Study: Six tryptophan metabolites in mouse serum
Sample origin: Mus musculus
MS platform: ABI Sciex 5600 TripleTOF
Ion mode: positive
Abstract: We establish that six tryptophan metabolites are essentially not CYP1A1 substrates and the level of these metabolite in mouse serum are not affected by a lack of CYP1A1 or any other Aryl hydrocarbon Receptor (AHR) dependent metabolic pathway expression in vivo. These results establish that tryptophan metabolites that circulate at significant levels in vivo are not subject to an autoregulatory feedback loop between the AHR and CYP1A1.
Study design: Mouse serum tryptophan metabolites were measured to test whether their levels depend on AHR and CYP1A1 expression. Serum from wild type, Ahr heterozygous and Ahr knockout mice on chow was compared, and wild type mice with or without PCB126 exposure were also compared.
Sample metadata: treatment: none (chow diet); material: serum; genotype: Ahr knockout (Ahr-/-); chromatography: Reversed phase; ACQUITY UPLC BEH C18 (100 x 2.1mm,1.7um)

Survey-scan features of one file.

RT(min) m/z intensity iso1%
4.40 338.920 1.3e2 -
4.40 310.978 1.1e2 -
4.40 145.929 6.9e1 -
4.40 195.104 6.5e1 -
4.40 134.081 5.7e1 -
4.45 211.094 6.0e2 -
4.45 153.091 2.6e2 -
4.45 164.920 1.7e2 -
4.45 219.109 1.3e2 -
4.45 145.954 6.9e1 -
4.49 236.944 2.2e2 -
4.49 128.970 9.2e1 -
4.49 136.921 8.4e1 -
4.49 53.844 8.0e1 -
4.49 177.055 6.7e1 -
4.49 257.099 6.6e1 -
4.49 167.917 6.3e1 -
4.53 134.059 8.2e2 -
4.53 390.187 6.6e2 -
4.53 336.128 1.7e2 -
4.53 143.958 1.6e2 -
4.53 386.152 1.4e2 -
4.53 275.161 1.4e2 -
4.53 182.962 1.1e2 -
4.53 75.044 9.6e1 -
4.53 98.961 8.3e1 -
4.53 237.146 5.5e1 -
4.58 414.268 1.7e2 -
4.58 303.136 1.7e2 -
4.58 161.096 1.2e2 -
4.58 55.012 1.1e2 -
4.62 365.179 2.3e2 -
4.62 327.078 1.6e2 -
4.62 136.062 9.0e1 -
4.62 253.107 7.3e1 -
4.66 245.078 9.3e1 -
4.66 223.093 5.6e1 -
4.66 59.049 4.9e1 -
4.71 125.059 2.9e2 -
4.71 285.130 8.9e1 -
4.75 298.222 1.2e3 -
4.75 185.080 1.3e2 -
4.75 263.139 1.3e2 -
4.75 341.095 9.8e1 -
4.75 137.096 9.4e1 -
4.75 371.104 9.2e1 -
4.75 519.140 6.7e1 -
4.79 213.111 3.8e2 -
4.79 227.089 2.8e2 -
4.79 195.101 1.9e2 -
4.79 243.120 1.8e2 -
4.79 177.091 1.5e2 -
4.79 311.110 1.3e2 -
4.84 211.094 1.1e3 -
4.84 257.981 7.8e2 12
4.84 153.091 4.2e2 -
4.84 134.060 4.0e2 -
4.84 308.964 3.8e2 -
4.84 132.044 3.3e2 -
4.84 408.179 2.4e2 -
4.84 133.051 1.3e2 -
4.88 217.107 5.2e2 -
4.88 232.978 3.9e2 -
4.88 335.168 3.3e2 -
4.88 292.989 2.0e2 -
4.88 492.974 1.8e2 -
4.88 287.079 1.5e2 -
4.88 214.017 1.3e2 -
4.88 181.086 1.2e2 -
4.88 436.344 1.0e2 -
4.88 251.965 8.8e1 -
4.88 231.006 6.2e1 -
4.92 239.089 7.6e2 -
4.97 889.822 3.3e2 -
4.97 358.204 2.9e2 -
4.97 155.071 2.3e2 -
4.97 356.279 1.2e2 -
4.97 281.053 8.5e1 -
4.97 215.090 8.4e1 -
4.97 821.372 7.3e1 -
4.97 154.967 5.7e1 -
5.01 259.115 2.2e2 -
5.01 82.996 1.5e2 -
5.01 74.060 5.0e1 -
5.05 411.163 4.0e2 -
5.05 207.063 3.7e2 -
5.05 144.102 3.6e2 -
5.05 134.081 4.3e1 -
5.10 169.085 4.3e2 -
5.10 151.075 2.7e2 -
5.10 123.080 2.3e2 -
5.14 239.089 8.8e2 -
5.14 171.099 5.4e2 -
5.14 305.158 2.0e2 -
5.14 261.128 1.9e2 -
5.14 210.925 9.2e1 -
5.14 371.103 9.1e1 -
5.14 171.993 6.0e1 -
5.18 289.140 8.8e2 -
5.18 167.071 1.8e2 -
